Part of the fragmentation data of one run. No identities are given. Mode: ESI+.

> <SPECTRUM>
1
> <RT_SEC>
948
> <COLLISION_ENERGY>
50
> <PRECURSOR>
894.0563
M/Z,Abund
524.2429,85
751.4043,100
820.4584,98
//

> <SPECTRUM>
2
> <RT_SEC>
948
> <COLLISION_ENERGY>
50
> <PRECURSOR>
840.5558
M/Z,Abund
654.3615,100
759.6453,57
791.4075,75
798.9289,62
820.4833,74
838.5517,83
//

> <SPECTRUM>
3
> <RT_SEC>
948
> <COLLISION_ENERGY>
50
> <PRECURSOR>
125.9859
M/Z,Abund
52.0040,34
63.9353,33
84.9594,41
106.8880,34
108.0444,100
//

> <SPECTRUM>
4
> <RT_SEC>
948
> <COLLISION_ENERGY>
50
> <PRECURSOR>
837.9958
M/Z,Abund
1001.5305,75
1093.8082,66
1310.9459,72
2562.0254,100
//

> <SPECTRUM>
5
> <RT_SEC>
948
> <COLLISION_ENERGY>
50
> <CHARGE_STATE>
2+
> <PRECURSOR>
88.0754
M/Z,Abund
43.0179,16
51.9217,11
55.9437,8
69.2000,9
70.0650,51
72.4409,10
73.0592,9
77.1763,10
84.0630,9
88.0755,100
94.0839,9
157.8953,9
//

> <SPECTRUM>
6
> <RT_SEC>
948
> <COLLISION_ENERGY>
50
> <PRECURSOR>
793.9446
M/Z,Abund
84.0810,57
110.0712,100
238.9909,43
592.8549,50
604.6687,45
//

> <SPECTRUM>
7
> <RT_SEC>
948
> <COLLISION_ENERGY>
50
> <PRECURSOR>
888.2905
M/Z,Abund
110.0713,100
120.0806,45
129.1019,62
180.0567,35
197.2341,34
198.8509,29
435.9507,29
479.8824,35
//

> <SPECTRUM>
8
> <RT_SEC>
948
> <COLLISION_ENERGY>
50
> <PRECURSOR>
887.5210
M/Z,Abund
110.0713,100
114.9582,27
120.0812,43
129.1023,43
508.6068,36
762.5596,39
//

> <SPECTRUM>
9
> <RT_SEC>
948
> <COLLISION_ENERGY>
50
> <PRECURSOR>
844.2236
M/Z,Abund
478.2389,67
772.9308,100
//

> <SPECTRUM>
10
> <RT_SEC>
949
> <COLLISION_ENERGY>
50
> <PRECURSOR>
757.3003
M/Z,Abund
441.1952,48
553.3099,72
607.3252,50
654.3622,100
655.3574,51
693.3781,44
749.4492,43
//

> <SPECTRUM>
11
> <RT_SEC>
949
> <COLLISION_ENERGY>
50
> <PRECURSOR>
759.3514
M/Z,Abund
553.3101,100
//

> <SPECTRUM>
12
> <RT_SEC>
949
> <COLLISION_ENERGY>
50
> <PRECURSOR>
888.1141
M/Z,Abund
108.0503,28
110.0713,100
120.0807,65
129.1016,31
714.3031,32
//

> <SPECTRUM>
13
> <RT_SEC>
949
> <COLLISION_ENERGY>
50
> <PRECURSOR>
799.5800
M/Z,Abund
546.2714,57
612.0502,49
654.3625,96
767.4362,100
//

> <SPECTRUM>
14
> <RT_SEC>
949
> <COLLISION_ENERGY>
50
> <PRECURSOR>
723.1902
M/Z,Abund
400.7154,97
450.6469,88
514.0143,92
521.2717,89
538.5533,93
552.4435,100
577.9846,89
//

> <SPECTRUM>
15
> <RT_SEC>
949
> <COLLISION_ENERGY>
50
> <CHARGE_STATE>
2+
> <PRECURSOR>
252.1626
M/Z,Abund
56.0496,6
58.0651,8
60.0808,5
67.0542,5
84.0444,11
84.0807,100
85.0649,5
100.0755,27
100.5919,5
117.1021,30
129.1024,11
130.0866,7
133.6151,6
169.0968,15
183.1484,4
228.1703,8
234.1519,6
243.1577,6
243.6494,5
252.1642,11
374.2397,4
375.2224,15
//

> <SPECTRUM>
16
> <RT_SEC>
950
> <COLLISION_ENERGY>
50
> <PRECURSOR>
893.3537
M/Z,Abund
445.2084,56
654.3558,79
749.4457,51
753.4047,56
767.4495,100
828.9429,52
//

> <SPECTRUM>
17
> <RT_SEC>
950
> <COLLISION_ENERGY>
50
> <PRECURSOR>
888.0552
M/Z,Abund
95.0015,33
100.1249,25
110.0711,100
120.0811,38
133.1267,25
192.1686,27
//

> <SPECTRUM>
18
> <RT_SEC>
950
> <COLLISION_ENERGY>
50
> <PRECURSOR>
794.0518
M/Z,Abund
84.0810,64
110.0713,100
121.3370,45
132.7417,44
171.3049,45
205.6472,48
228.4266,69
//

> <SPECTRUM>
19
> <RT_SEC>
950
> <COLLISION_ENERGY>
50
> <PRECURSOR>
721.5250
M/Z,Abund
524.1735,92
528.2288,100
//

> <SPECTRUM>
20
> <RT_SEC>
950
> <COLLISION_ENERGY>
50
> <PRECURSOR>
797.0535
M/Z,Abund
466.2737,24
467.1850,43
497.2158,30
524.2409,36
538.2308,23
546.2479,22
553.3094,44
554.2999,26
631.3502,26
637.3315,34
654.3498,100
655.3671,28
656.3633,28
693.3897,26
706.4093,24
714.3683,26
749.4429,25
757.4172,22
767.4465,86
768.4374,27
772.4271,34
772.9129,24
//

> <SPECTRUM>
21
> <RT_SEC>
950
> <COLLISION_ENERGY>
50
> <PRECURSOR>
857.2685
M/Z,Abund
726.4387,80
790.4783,100
809.1026,89
//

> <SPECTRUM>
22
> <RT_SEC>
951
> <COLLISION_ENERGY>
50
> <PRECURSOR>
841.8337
M/Z,Abund
428.2442,29
441.1930,25
453.2089,34
466.2751,26
467.1875,36
524.2547,28
538.2271,40
553.3090,41
593.3245,25
637.3342,39
654.3593,100
655.3625,49
656.3646,26
697.3359,24
726.3920,30
749.4340,33
760.4194,24
767.4410,92
768.4476,52
772.4335,32
820.4844,56
837.8366,26
//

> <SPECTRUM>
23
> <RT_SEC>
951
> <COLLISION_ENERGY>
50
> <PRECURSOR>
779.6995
M/Z,Abund
403.3937,95
565.3643,100
717.1807,84
725.9328,100
//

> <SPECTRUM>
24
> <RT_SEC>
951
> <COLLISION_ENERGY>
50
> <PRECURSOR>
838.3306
M/Z,Abund
110.0714,100
120.0803,60
129.1023,41
441.0650,35
518.9152,47
606.5995,41
//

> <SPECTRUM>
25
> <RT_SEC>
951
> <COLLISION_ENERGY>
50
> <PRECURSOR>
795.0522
M/Z,Abund
84.9768,35
86.0960,41
93.9834,38
103.0036,39
110.0714,100
//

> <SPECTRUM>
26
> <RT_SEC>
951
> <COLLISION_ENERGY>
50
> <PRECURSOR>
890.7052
M/Z,Abund
400.1618,27
412.2238,20
441.1914,24
466.2796,20
467.1885,23
538.2297,25
553.3115,45
554.2881,21
637.3317,27
654.3577,100
655.3635,32
693.3757,25
767.4367,83
768.4444,48
772.4252,34
772.9265,24
813.4205,23
820.4786,27
831.1381,30
864.4792,22
866.5076,49
867.4947,25
//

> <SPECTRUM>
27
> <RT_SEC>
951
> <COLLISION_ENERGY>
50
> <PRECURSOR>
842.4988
M/Z,Abund
703.3276,100
840.8951,95
//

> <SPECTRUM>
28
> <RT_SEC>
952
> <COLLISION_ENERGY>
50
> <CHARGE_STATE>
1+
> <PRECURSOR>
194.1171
M/Z,Abund
45.0334,100
89.0596,33
127.4242,16
184.8741,15
//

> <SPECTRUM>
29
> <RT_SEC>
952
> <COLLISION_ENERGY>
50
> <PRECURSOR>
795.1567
M/Z,Abund
84.0807,77
86.0961,94
97.8548,66
110.0712,100
129.9379,57
207.0407,68
546.4195,81
//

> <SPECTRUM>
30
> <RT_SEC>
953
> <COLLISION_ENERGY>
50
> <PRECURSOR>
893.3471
M/Z,Abund
553.3103,87
654.3541,100
757.9400,48
767.4455,91
//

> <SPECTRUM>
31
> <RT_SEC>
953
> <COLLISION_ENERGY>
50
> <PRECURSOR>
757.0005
M/Z,Abund
654.3606,100
734.3898,67
//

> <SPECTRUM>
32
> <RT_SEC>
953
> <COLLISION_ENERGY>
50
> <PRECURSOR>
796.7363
M/Z,Abund
400.1594,41
467.1836,44
524.2482,31
527.8030,32
553.3107,37
566.3088,28
636.8431,30
637.3311,36
654.3610,100
655.3557,38
749.4544,38
767.4430,70
772.4177,36
779.4490,31
793.9473,42
795.0052,36
//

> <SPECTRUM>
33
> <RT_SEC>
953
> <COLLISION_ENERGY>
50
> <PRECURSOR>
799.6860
M/Z,Abund
450.2907,58
512.8669,67
654.3481,100
659.3499,64
796.1064,71
//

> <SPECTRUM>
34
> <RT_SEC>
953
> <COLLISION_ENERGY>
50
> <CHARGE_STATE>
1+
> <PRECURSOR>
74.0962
M/Z,Abund
46.0651,13
74.0964,100
//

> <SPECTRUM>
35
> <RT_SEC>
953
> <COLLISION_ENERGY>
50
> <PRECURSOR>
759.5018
M/Z,Abund
759.2042,100
759.5098,88
772.9214,88
787.5314,76
1240.6719,97
3346.1194,99
//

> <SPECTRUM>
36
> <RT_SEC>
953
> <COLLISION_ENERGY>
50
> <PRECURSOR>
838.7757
M/Z,Abund
430.4528,74
453.6486,67
458.8401,70
486.9816,75
496.3355,74
499.6969,87
535.7552,74
580.0592,85
611.7501,96
620.9535,83
698.3508,73
699.9050,100
773.8127,80
782.7267,82
//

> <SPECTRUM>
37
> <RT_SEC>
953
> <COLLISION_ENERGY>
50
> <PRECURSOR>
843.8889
M/Z,Abund
553.3041,70
565.2797,53
654.3677,75
655.3571,66
667.3557,60
749.4322,70
767.4448,100
//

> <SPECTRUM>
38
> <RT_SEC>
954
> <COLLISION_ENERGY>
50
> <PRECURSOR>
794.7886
M/Z,Abund
86.0966,68
110.0714,100
132.0214,42
376.6647,45
//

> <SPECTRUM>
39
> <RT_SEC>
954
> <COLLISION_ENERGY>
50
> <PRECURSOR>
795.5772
M/Z,Abund
109.3692,62
110.0714,100
117.8861,50
//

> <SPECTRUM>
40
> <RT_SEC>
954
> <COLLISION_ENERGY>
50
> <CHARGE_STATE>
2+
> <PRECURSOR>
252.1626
M/Z,Abund
62.3364,22
71.9034,29
76.9797,25
83.1554,26
84.0807,100
100.0762,22
129.1015,23
135.5172,25
169.0964,23
228.4377,27
//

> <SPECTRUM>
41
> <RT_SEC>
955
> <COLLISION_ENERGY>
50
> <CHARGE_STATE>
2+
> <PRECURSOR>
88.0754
M/Z,Abund
43.0178,41
43.9064,11
46.9159,14
51.0758,12
53.8246,11
70.0652,45
86.0270,12
88.0755,100
90.3725,10
144.4319,11
//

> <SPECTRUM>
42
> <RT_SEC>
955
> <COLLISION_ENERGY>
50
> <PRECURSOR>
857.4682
M/Z,Abund
409.8569,55
616.0322,57
661.9025,68
726.4345,100
789.9756,79
//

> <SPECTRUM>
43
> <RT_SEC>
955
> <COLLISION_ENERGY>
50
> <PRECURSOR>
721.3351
M/Z,Abund
518.7051,100
601.0275,95
//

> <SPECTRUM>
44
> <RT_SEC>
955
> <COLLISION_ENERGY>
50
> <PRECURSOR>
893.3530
M/Z,Abund
441.2168,59
553.3135,73
600.2784,64
639.3055,67
654.3638,100
869.4760,67
//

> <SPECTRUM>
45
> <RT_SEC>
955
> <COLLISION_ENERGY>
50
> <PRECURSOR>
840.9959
M/Z,Abund
467.1841,35
479.2679,28
497.2173,40
553.3091,46
554.2859,22
566.2993,21
637.3300,36
654.3608,86
655.3597,25
656.3626,25
693.3915,35
726.3764,21
749.4410,27
750.4360,22
767.4282,100
768.4434,38
772.4282,39
813.4207,23
820.4887,35
821.4859,24
822.3859,24
839.4430,36
//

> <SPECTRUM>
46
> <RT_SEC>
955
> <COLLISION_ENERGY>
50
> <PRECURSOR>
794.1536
M/Z,Abund
84.0805,79
110.0710,100
138.0896,62
189.8642,59
199.0073,73
493.5878,57
727.7595,71
//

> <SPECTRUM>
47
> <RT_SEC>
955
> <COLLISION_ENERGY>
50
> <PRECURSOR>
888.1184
M/Z,Abund
110.0707,100
129.1027,31
189.0335,21
255.1534,19
326.8101,16
336.9373,20
590.0272,22
592.0011,19
//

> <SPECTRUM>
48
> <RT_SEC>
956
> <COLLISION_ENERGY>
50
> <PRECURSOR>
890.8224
M/Z,Abund
467.1891,24
484.2891,18
497.2144,16
524.2485,25
538.2271,19
553.3114,53
593.3298,20
637.3327,33
654.3549,80
655.3636,29
656.3638,18
749.4452,33
767.4468,100
768.4459,42
772.4233,41
772.9256,19
808.4395,19
813.4276,30
820.4845,28
866.5135,38
878.4706,17
//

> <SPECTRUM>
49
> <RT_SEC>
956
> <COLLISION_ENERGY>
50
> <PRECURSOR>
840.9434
M/Z,Abund
467.1893,39
476.2675,22
497.2086,23
538.2251,36
553.3080,32
621.3455,23
636.8482,29
637.3391,33
654.3601,100
655.3643,26
693.8871,27
749.4387,33
750.4391,22
767.4435,91
768.4461,36
772.4321,65
772.9268,33
774.4302,21
813.4194,29
820.4841,47
830.8084,22
836.4625,24
//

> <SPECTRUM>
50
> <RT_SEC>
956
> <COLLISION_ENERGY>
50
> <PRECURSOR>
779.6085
M/Z,Abund
1122.0981,97
1748.4932,100
//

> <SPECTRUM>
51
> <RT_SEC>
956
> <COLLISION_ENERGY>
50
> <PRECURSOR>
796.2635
M/Z,Abund
635.7465,100
//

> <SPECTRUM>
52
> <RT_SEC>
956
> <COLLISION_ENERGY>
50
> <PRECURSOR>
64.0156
M/Z,Abund
52.1725,100
//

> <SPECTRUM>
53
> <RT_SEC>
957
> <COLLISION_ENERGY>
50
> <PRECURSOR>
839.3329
M/Z,Abund
106.9157,18
110.0712,100
120.0807,31
129.1024,36
//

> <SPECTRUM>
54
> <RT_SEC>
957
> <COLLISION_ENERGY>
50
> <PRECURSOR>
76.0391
M/Z,Abund
42.9118,42
73.6262,40
76.0394,100
//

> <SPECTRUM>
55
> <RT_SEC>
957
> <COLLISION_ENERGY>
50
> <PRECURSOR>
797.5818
M/Z,Abund
400.1620,27
405.1386,27
466.2827,34
467.1826,40
476.2582,34
497.2151,29
524.2470,45
546.2684,27
553.3107,51
554.2762,32
566.3187,31
621.3455,43
637.3373,32
654.3606,91
655.3528,29
693.3837,48
767.4451,100
768.4321,44
794.2495,37
//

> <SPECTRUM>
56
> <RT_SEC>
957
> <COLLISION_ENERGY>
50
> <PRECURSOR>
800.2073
M/Z,Abund
1066.4795,98
2405.4717,100
//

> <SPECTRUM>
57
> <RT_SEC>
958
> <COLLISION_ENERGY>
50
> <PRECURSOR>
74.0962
M/Z,Abund
46.0651,10
74.0964,100
//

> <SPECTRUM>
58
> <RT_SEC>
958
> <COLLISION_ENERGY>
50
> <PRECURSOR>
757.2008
M/Z,Abund
466.2794,40
553.3114,60
637.3201,52
654.3561,100
//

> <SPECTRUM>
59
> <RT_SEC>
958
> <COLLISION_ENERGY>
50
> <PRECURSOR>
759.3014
M/Z,Abund
539.2076,100
589.5876,68
654.3604,77
//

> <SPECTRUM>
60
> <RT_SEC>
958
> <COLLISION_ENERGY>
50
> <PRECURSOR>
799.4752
M/Z,Abund
654.3491,73
668.4067,54
767.4515,100
768.4414,59
//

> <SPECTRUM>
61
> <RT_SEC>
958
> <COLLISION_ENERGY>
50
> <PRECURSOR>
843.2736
M/Z,Abund
514.7895,71
589.9167,89
838.6705,100
//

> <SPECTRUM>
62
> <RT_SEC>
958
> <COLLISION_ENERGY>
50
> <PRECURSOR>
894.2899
M/Z,Abund
482.5064,100
612.3942,90
890.7675,96
//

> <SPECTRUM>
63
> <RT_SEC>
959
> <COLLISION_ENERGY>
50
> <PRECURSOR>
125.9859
M/Z,Abund
46.3224,48
57.3660,45
63.4536,49
98.3885,50
108.0445,100
//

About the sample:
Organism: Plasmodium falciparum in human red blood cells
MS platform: Thermo Orbitrap Exploris 240
This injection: material: red blood cells; strain: PfD7-GFP; time: 12 h; health: infected; dose: 41 µM; chromatography: HILIC; Atlantis Premier BEH Z-HILIC (100 x 2.1mm, 1.7um)
Title: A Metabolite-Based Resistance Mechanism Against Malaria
